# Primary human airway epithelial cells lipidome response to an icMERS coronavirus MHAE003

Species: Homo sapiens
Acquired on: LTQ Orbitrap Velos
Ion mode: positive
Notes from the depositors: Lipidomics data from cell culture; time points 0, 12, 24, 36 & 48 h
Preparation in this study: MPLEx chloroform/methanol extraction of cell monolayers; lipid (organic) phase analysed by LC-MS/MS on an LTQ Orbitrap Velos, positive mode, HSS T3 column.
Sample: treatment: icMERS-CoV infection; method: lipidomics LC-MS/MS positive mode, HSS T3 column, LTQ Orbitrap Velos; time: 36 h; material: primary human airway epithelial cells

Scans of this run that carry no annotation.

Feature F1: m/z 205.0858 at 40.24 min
104.1322 62
105.1023 57
121.0530 406
135.1447 560
147.1273 158
161.1989 38
161.8603 70
163.0877 787
170.1539 34
187.1867 999
188.1225 139

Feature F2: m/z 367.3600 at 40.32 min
99.1226 66
149.1945 114
151.1342 66
221.0699 66
251.2912 95
255.2928 259
297.3091 241
311.3807 999
312.3656 71
322.9374 111
325.4049 123
350.3920 361

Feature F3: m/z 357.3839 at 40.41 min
106.9165 236
158.1006 153
175.1109 161
184.2056 215
210.9948 177
216.7796 137
225.9552 139
240.2651 154
256.9522 135
259.1498 178
282.3148 228
296.3233 237
301.3286 300
301.7538 149
310.0500 163
312.3253 999
314.8969 155
327.3415 341
339.3595 172

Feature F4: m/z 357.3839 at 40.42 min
111.1082 108
115.0564 454
138.0697 99
201.2011 115
203.2513 318
215.1356 164
219.2804 130
231.2880 248
240.7493 201
245.2663 999
258.2896 110
269.1987 226
279.2047 197
304.2858 120
315.3925 255
321.2882 227
325.3819 288
329.2682 260

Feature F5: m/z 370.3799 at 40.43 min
111.1431 174
125.1064 62
125.8574 60
139.0928 90
195.1388 332
202.2181 86
253.0590 62
254.2234 59
292.2134 128
295.2947 342
312.2408 160
313.3745 86
314.3806 154
322.3567 91
327.2728 132
329.0247 999
334.7992 119
339.9546 82
353.3593 896
354.3252 87
361.3552 72
362.3371 95

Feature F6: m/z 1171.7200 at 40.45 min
326.7993 162
436.4693 182
509.7572 183
527.1142 277
543.5022 187
565.6105 168
583.4487 186
627.6495 166
662.6129 231
717.6886 217
765.7019 192
823.9932 146
831.7880 366
842.0333 232
849.8203 526
867.5280 245
878.7161 207
885.6372 363
901.9338 325
913.9495 271
924.9601 300
932.8229 185
974.4437 298
985.3695 523
1001.3727 361
1051.7372 163
1060.0013 243
1071.0543 147
1084.4045 309
1085.5797 682
1111.0398 273
1126.9849 289
1136.1528 584
1140.1232 999
1154.1328 766
1161.9677 170

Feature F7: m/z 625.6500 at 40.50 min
255.2689 72
261.2285 47
295.2953 66
311.2831 51
315.1142 629
339.3719 79
353.3861 53
369.3730 67
419.5133 61
435.4897 49
477.5537 54
479.2158 50
493.5826 66
497.5203 95
503.5360 68
505.5936 49
513.5296 83
525.5799 50
533.6747 126
549.5635 66
551.6983 99
562.5089 144
563.6185 76
565.6514 298
567.5369 308
568.8098 221
569.5900 999
570.2350 118
579.6637 78
580.8768 56
589.7972 107
593.6910 111
607.0556 134
607.6844 616
608.5900 228
616.7816 60

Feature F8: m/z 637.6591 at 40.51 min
121.1331 64
180.2223 71
188.0038 70
240.2711 75
260.9339 75
312.3216 128
326.3421 180
374.1644 95
375.1624 153
389.1927 66
431.2253 103
495.8490 66
525.1793 410
581.2420 999
617.9286 67

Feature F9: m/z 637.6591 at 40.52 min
411.3778 36
429.4099 32
430.4564 100
431.4037 102
436.6503 33
502.9278 31
513.7853 78
521.5479 43
523.5651 31
525.3539 94
535.6533 31
549.7477 49
553.4879 31
555.2151 31
561.6900 46
563.6854 92
574.7082 42
575.9705 31
577.7429 80
579.6152 138
580.6414 78
581.4641 999
582.5425 74
591.8873 48
592.6600 78
593.8492 41
602.0164 150
619.7100 438
620.6406 130
629.3330 95

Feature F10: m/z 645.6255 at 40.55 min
335.2249 86
490.5966 133
491.5522 95
532.6167 226
533.6046 999
541.8752 34
542.7803 184
543.7708 40
559.7245 43
569.7752 58
573.6378 39
582.7794 99
585.8076 35
587.5391 106
589.5121 123
598.7773 539
599.8823 31
600.7745 58
609.8170 52
627.7580 349
628.8496 105
629.7521 32
630.7218 133

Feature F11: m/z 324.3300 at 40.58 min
124.0095 146
125.1574 140
149.1374 147
169.0050 86
193.2161 132
208.1934 146
222.2707 145
248.2314 121
279.3413 999
281.0587 107
281.9700 178
282.8330 202
289.3105 100

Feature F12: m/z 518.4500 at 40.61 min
251.2778 47
291.3005 130
363.4485 114
405.4490 105
406.4581 999
473.4311 288
500.5764 97
501.5235 314
502.6695 33

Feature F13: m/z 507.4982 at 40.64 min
225.2431 96
253.2964 200
255.2984 511
279.3072 152
321.2404 161
365.2239 112
377.6756 161
395.4724 142
419.6862 140
433.6606 203
447.4537 938
449.5464 711
450.8365 183
451.5410 829
459.9749 109
460.7112 526
462.5572 217
465.6943 94
471.6931 632
472.8182 102
473.7738 110
475.6858 107
477.5222 253
490.5757 386
491.2881 130
493.0470 95
499.1471 999

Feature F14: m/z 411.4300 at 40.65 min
111.0342 148
127.0775 187
217.2515 169
225.2414 86
257.3184 195
268.2267 99
271.3235 104
285.3315 506
299.3379 265
337.4149 103
353.4297 202
355.3452 999
355.9480 318
391.6849 80

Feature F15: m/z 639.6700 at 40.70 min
312.3897 243
328.3935 999
515.6005 48
527.6282 36
565.6666 95
576.7143 41
579.6696 139
581.6670 54
582.7120 44
583.6118 129
594.7354 32
621.6384 340
622.5641 51

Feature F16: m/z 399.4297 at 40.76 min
123.1665 41
127.1084 37
129.1086 34
145.1608 48
149.0158 45
165.2166 32
191.1486 371
192.0208 34
199.2102 40
214.9357 32
270.2922 47
285.3166 42
297.3580 41
299.2457 216
300.3632 295
327.7054 36
339.7549 40
343.8171 43
344.6733 77
368.4315 32
382.4681 681
383.4616 999
384.3978 43

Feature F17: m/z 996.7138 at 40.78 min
227.2294 587
227.9285 41
255.2656 999
487.5045 30
515.5820 32
979.8907 239

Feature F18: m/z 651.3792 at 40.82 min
184.0733 134
185.0771 33
483.1934 135
539.2554 999
595.3180 404
651.3810 69

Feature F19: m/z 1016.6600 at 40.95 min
423.2476 94
511.7314 119
528.8262 373
529.7955 972
530.6859 807
547.5984 344
605.6530 110
690.8269 303
691.9094 265
692.8495 308
704.7177 86
720.5107 88
744.5627 87
764.8821 84
786.8795 168
828.4709 135
835.7955 91
852.8738 255
853.7736 194
854.9139 999
896.8092 211
905.0759 92
919.0884 98
923.9948 158
929.9486 89
931.6349 341
932.7496 127
954.6708 122
957.7313 182
958.6152 110
967.7180 87
980.6410 145
982.1345 101
984.9756 87
998.7698 652
1000.1923 318

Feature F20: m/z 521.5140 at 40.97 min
255.2962 35
377.7068 34
395.4332 70
447.5217 57
448.6898 63
449.6774 36
460.8384 34
463.6845 173
464.9833 45
475.6866 55
476.5767 38
485.6751 107
489.5917 39
503.5717 999
504.6005 223

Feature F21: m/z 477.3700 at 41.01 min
125.1526 61
193.1667 93
221.1436 79
323.3307 89
331.3519 67
337.3545 120
355.4099 77
401.6672 59
403.4558 70
412.9228 91
415.7762 100
419.5133 266
421.4729 999
422.7632 88
433.7435 169
435.4703 160
460.4767 529

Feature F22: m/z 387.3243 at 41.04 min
173.1635 58
201.2194 999
219.2044 102

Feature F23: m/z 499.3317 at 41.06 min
387.2079 131
443.2703 999
499.3330 174

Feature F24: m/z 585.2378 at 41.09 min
340.0951 123
529.5284 48
566.8948 85
568.2375 999
568.9419 31

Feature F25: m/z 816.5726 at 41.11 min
184.1034 78
630.5569 38
631.8571 622
633.3685 30
657.7157 33
662.6691 114
675.7228 64
704.8461 48
757.8623 33
780.8604 126
782.7714 286
798.8368 999
799.8102 72

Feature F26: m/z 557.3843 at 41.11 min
106.9537 32
109.1006 58
123.0801 38
135.0806 54
149.0598 53
239.0831 72
295.1454 200
363.1718 54
389.1871 123
445.2498 999
459.2754 42
501.3118 667
538.4294 35
538.5538 51

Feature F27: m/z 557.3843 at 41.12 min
445.4458 68
500.5549 66
501.4684 999
512.7558 34
538.7073 185
539.6447 340
540.4908 64

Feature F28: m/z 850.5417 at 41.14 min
287.1569 324
520.5004 71
544.4596 90
546.6572 69
566.1997 135
567.1725 57
577.6979 57
616.8579 86
652.7379 84
657.8821 60
665.8259 576
667.7861 60
694.7628 56
716.9679 68
721.2604 72
731.0536 87
738.8345 130
748.6515 72
762.7729 128
763.7908 999
765.6611 193
772.9625 60
773.7860 93
774.8466 147
776.9504 74
790.4236 152
791.2806 174
791.9271 511
793.0200 171
806.2162 108
812.6832 76
814.9047 102
815.7886 73
816.8682 107
832.8519 952
833.9009 95

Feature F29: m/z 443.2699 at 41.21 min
387.3081 999
425.4884 88

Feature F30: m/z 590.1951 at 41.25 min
96.0627 47
106.9190 68
112.8805 44
133.0856 69
184.9000 48
243.7469 45
257.7204 42
264.2045 57
291.2305 92
296.1902 45
346.0793 53
426.3000 48
428.7030 51
485.7755 43
525.8528 47
526.8613 47
562.4004 49
579.5900 46
590.1951 999

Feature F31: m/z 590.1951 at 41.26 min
404.4905 32
418.4483 31
435.3791 55
447.4907 78
477.6733 95
505.6060 49
506.8047 32
513.8836 43
515.2686 32
516.7403 48
517.7177 52
518.7050 49
527.4889 45
528.6666 55
529.7322 172
530.7642 136
531.6823 136
532.6602 97
533.8866 132
534.6729 84
542.5013 31
543.6193 64
544.7265 37
545.6252 87
546.8532 39
553.7808 43
554.7274 42
558.7250 51
571.7567 591
572.7119 826
573.5859 999

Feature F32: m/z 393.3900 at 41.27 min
99.1187 33
109.0912 52
113.1271 37
123.1666 115
125.1368 39
137.1161 60
149.1292 33
150.0557 38
151.1594 85
155.1442 53
163.2029 31
165.1727 95
179.1624 74
189.2197 49
193.2258 47
239.2222 63
263.2026 40
277.3120 84
281.3365 85
309.3644 88
311.3631 35
319.3796 54
333.4048 56
337.4030 89
349.6507 44
357.4336 166
376.4034 999
377.3596 52

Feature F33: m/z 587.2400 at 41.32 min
303.1255 43
340.1928 33
342.1848 103
497.7163 35
527.5803 61
529.4639 85
531.2480 91
551.8671 33
555.6162 43
568.6800 160
569.8995 793
570.5307 999

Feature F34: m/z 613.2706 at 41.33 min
267.3046 76
327.3383 61
355.1875 261
356.2114 635
357.2134 679
358.1743 758
359.2354 60
412.6771 82
454.6779 63
456.8589 64
489.7002 284
500.6019 82
511.5859 72
524.6318 65
528.6447 62
537.7072 78
539.6337 68
540.7087 83
550.0479 87
550.8642 76
552.7175 73
553.6959 83
554.8066 119
555.6897 165
556.7749 119
557.7436 423
567.6922 98
568.5795 107
569.5845 123
576.8392 65
580.3146 168
581.5688 90
583.7631 71
594.7229 742
595.7228 999
596.6127 295

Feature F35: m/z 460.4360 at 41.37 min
113.0665 207
131.0890 999
149.1772 36
163.1509 39
328.3703 69
338.6532 41
397.2767 36
404.4339 132
415.3651 75
425.5209 31
441.5017 90
442.5030 303
443.4141 118

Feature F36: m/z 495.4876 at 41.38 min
185.1647 72
365.2944 30
369.3786 32
383.3470 38
397.4716 52
435.4121 109
436.4566 57
437.4863 69
438.5372 41
439.3833 498
440.3941 66
449.6610 82
459.6842 55
462.7366 45
463.5573 109
467.6763 67
476.8776 87
477.5850 999
478.5346 118
480.5884 126

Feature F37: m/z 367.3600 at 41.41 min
165.1830 30
167.1596 34
171.2236 44
181.1913 38
199.2171 52
227.2855 91
241.2159 95
265.3310 44
283.3341 131
311.3423 151
349.4250 999
350.3144 54

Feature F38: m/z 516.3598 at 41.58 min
169.2167 65
205.2348 32
223.2834 33
357.6580 59
358.7165 47
372.3812 34
399.6586 38
404.4503 60
431.3285 65
432.6528 72
437.5087 41
440.9352 31
445.4636 32
456.4487 73
465.7196 41
470.6526 31
472.5416 79
481.4594 138
484.5637 82
488.6595 35
498.6098 999
499.5582 449

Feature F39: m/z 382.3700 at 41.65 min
109.1135 50
113.1460 32
297.3527 35
298.3653 36
355.2058 999
365.4400 221

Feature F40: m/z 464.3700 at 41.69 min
419.4321 999
447.3967 69
